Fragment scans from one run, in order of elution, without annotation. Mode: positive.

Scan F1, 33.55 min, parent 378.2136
mz,intensity
109.0945,4
124.0558,4
234.1441,4
236.1577,5
290.1711,5
300.2720,6
317.3642,5
318.2690,15
320.1667,7
332.2472,7
334.2404,5
336.3127,5
342.2161,6
343.1507,5
350.4123,4
359.3095,7
360.2261,100
361.2017,20

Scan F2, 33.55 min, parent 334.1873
mz,intensity
109.1278,9
113.1453,16
115.0725,18
123.1458,12
137.1248,9
149.0255,11
169.1629,10
171.0521,17
180.1362,8
220.2104,9
256.2984,10
274.2312,30
276.2251,9
292.2513,8
298.3028,9
299.1793,9
316.2823,100
317.1890,42

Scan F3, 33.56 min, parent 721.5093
mz,intensity
589.4167,6
591.4829,8
603.4370,6
605.3757,6
633.6196,10
643.4600,6
647.5418,11
658.7080,6
661.3040,94
662.0055,6
665.4884,11
675.6990,6
684.6125,10
685.6030,13
686.6388,8
702.7025,75
703.6097,100
704.6098,15

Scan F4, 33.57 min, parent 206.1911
mz,intensity
108.0670,15
121.0724,21
135.0393,7
148.1296,8
149.1923,55
150.0977,15
160.0657,12
161.0326,4
163.2107,27
164.0962,35
179.1042,13
187.0860,11
188.1413,100
189.1615,41
191.2279,16
200.1308,8

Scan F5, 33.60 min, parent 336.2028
mz,intensity
97.0020,6
123.1337,6
137.1263,7
149.1642,4
164.1777,8
166.1978,4
204.0650,6
222.0482,8
276.1618,19
278.2576,7
290.3117,4
292.1464,5
294.2027,7
300.1792,11
301.2007,8
317.3572,11
318.2117,100
319.2716,29

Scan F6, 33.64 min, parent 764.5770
mz,intensity
558.8653,5
634.3965,5
660.7427,8
675.7458,6
687.0280,5
688.6229,5
691.9683,6
702.6238,9
703.6984,6
704.5458,17
706.6647,6
718.8128,8
727.8920,5
728.6930,14
729.6755,14
745.6888,55
746.5990,100
747.6384,34

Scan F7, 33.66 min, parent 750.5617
mz,intensity
603.6902,6
663.5280,15
676.4968,7
687.7457,7
689.7328,10
690.5413,16
691.6072,6
692.5614,8
697.6625,8
703.7743,6
704.7780,5
706.6710,12
713.7769,6
714.8434,13
715.7109,11
731.6725,66
732.6401,100
733.6073,23

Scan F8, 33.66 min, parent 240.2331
mz,intensity
100.1217,100
123.0951,15
135.9805,27
137.1497,15
141.0588,26
150.1782,23
152.1646,18
154.1873,24
155.1040,27
180.1436,70
182.2286,22
183.1826,22
194.1273,27
198.0965,12
206.2128,17
212.1910,12
222.1905,75
223.2277,52

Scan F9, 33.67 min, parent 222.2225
mz,intensity
110.1429,6
121.0668,13
122.1464,9
133.1279,9
135.9689,5
138.9134,14
151.1526,8
152.1534,21
158.2071,4
162.2078,11
163.0618,5
165.1144,12
176.1031,34
190.1599,4
194.0897,20
204.1528,100
205.1759,48
207.2284,6

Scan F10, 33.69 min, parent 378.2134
mz,intensity
123.1271,7
137.0879,5
180.1339,4
248.1198,5
290.1286,5
318.2103,19
319.2476,4
320.2375,6
321.3867,4
332.3538,10
334.3067,4
336.2594,5
342.3064,8
343.2677,4
344.3107,4
350.2775,3
360.2553,100
361.2077,19

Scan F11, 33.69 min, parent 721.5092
mz,intensity
489.4545,7
547.4640,6
591.4866,5
605.5330,7
633.5499,6
658.6009,6
659.7482,6
660.8843,23
661.5096,62
663.5803,6
665.4552,9
674.8363,6
675.6573,10
684.4894,7
685.6003,15
702.6236,70
703.6043,100
704.6393,15

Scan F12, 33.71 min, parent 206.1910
mz,intensity
96.1034,14
108.1218,5
111.1047,24
135.1615,5
136.1047,43
137.0997,4
145.0636,2
148.1324,16
149.1331,23
170.8462,13
177.1058,20
188.1587,100
189.1955,79
191.1870,13

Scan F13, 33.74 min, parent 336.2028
mz,intensity
137.1455,8
138.1467,5
202.1715,4
204.1735,6
222.2539,8
234.2214,4
237.2952,7
266.3341,4
276.2510,13
278.3086,5
290.1620,6
292.2800,4
294.2490,7
300.2943,16
301.2026,8
308.2892,4
318.2839,100
319.1903,22

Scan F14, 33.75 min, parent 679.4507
mz,intensity
551.3128,3
567.3620,8
605.3317,9
607.4343,6
618.5465,2
619.4756,4
621.6257,3
623.2924,51
623.9167,3
643.5548,2
660.7082,17
661.4800,100
662.3922,25

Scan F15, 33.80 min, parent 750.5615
mz,intensity
615.1760,7
662.5514,9
663.4326,9
675.6436,7
676.5587,6
688.7712,7
689.6643,15
690.6215,26
692.5481,10
703.7145,7
704.5681,6
706.6230,6
713.7408,10
714.7352,15
715.6187,11
731.6735,56
732.5899,100
733.7043,48

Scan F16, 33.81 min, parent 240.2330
mz,intensity
100.0710,77
136.1469,24
141.1631,19
150.1525,22
152.1300,25
154.1296,21
155.0995,29
168.1717,20
169.1547,16
180.1237,40
182.1997,15
183.1686,17
194.2062,24
198.0525,11
207.0621,11
208.2507,13
222.0896,100
223.1572,48

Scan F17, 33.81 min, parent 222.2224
mz,intensity
136.1691,4
137.1551,9
138.1164,4
139.1561,3
162.1649,8
163.1453,6
164.1734,13
165.1767,4
180.1618,27
194.1845,9
204.2028,100
205.2043,48

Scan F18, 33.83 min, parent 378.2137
mz,intensity
123.1320,3
137.0161,3
138.1040,3
248.1218,3
266.3058,2
278.2188,3
290.3228,3
304.3092,5
318.2664,11
320.2045,8
321.2096,3
332.1943,5
334.2580,4
336.2827,4
342.2809,7
343.2442,6
360.2382,100
361.2316,23

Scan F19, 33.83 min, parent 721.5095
mz,intensity
533.4761,4
591.3732,7
605.2733,6
633.5639,10
643.4867,5
647.5339,7
660.6935,22
661.6097,66
663.5969,7
664.7156,6
665.4239,13
675.6712,9
684.5284,4
685.6414,16
686.6833,5
702.6169,62
703.5950,100
704.6796,20

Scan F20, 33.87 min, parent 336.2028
mz,intensity
97.0934,7
115.1287,5
123.1369,9
137.0752,7
164.1654,10
222.1780,10
237.2225,8
248.2988,5
262.2609,7
276.1648,19
278.2346,6
290.1841,7
294.2897,6
300.1794,17
301.1299,8
317.1863,7
318.2084,100
319.1822,30

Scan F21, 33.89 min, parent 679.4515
mz,intensity
551.3531,2
567.2813,7
605.3073,8
607.2745,6
619.5182,4
623.3126,40
643.6520,2
661.3891,100
662.4628,16

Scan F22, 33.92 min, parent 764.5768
mz,intensity
518.2495,7
634.5645,9
676.4296,6
700.4833,6
701.7527,7
702.7524,6
703.7877,10
704.5759,16
706.5536,15
711.6486,7
718.5518,10
720.5538,7
727.7366,8
728.6301,14
729.6523,12
745.7321,46
746.6174,100
747.5831,37

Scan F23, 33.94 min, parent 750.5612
mz,intensity
562.5651,6
620.4901,6
661.7655,11
663.4914,14
675.5995,8
676.5679,5
687.5503,6
688.6966,7
689.5151,10
690.5345,18
691.2969,6
692.4151,6
704.5580,6
714.6202,20
715.6939,13
731.5577,52
732.6025,100
733.7000,28

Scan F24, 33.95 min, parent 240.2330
mz,intensity
86.1212,57
100.0862,87
123.1068,13
141.1021,20
150.1393,25
152.1208,19
154.1483,29
155.1542,23
166.0877,12
168.1205,20
169.1425,13
180.1260,32
183.1539,15
194.1500,38
207.2173,19
208.2110,17
222.0835,100
223.1439,59

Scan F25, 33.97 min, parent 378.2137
mz,intensity
99.0508,4
115.1377,3
123.1208,14
192.2252,4
195.1465,4
209.1925,4
248.2540,4
290.1769,5
304.2663,6
318.2766,12
332.3134,6
334.2831,4
336.4113,5
342.3052,14
343.2773,5
350.3605,5
360.3303,100
361.2568,15

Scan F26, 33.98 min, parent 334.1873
mz,intensity
97.0909,13
99.1291,8
101.0543,8
109.1375,8
113.0965,13
115.0448,14
123.0760,12
125.0422,6
149.0444,12
167.1535,7
169.1155,8
171.0762,7
183.0961,6
204.2224,6
274.1293,15
306.3090,6
316.1623,100
317.1998,38

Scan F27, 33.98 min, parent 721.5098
mz,intensity
591.4266,6
605.4324,9
633.4471,8
643.3895,8
647.5444,9
659.8882,7
660.7987,17
661.5061,64
663.4863,9
664.7401,7
665.4689,12
675.7059,10
677.1355,10
684.6295,6
685.5718,16
702.5992,65
703.6212,100
704.6007,18

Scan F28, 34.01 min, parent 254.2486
mz,intensity
100.1065,71
115.0670,8
123.0854,10
138.1778,10
142.1307,9
155.1584,29
168.2113,23
179.1426,15
194.1987,35
195.1553,11
196.1900,27
197.1516,15
208.1919,12
212.2083,12
218.0170,17
219.2194,10
236.1255,100
237.2538,39

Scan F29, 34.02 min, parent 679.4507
mz,intensity
551.3215,3
567.2615,10
605.3986,10
607.3008,7
619.5057,4
623.2881,55
643.6132,2
660.8234,22
661.4919,100
662.4063,25

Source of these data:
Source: Homo sapiens
Acquired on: LTQ Orbitrap Velos
Time: 24 h
Treatment: SARS-CoV-2 infection (USA-WA1/2020)
Strain: HEK293T-ACE2
Material: cells
Dataset: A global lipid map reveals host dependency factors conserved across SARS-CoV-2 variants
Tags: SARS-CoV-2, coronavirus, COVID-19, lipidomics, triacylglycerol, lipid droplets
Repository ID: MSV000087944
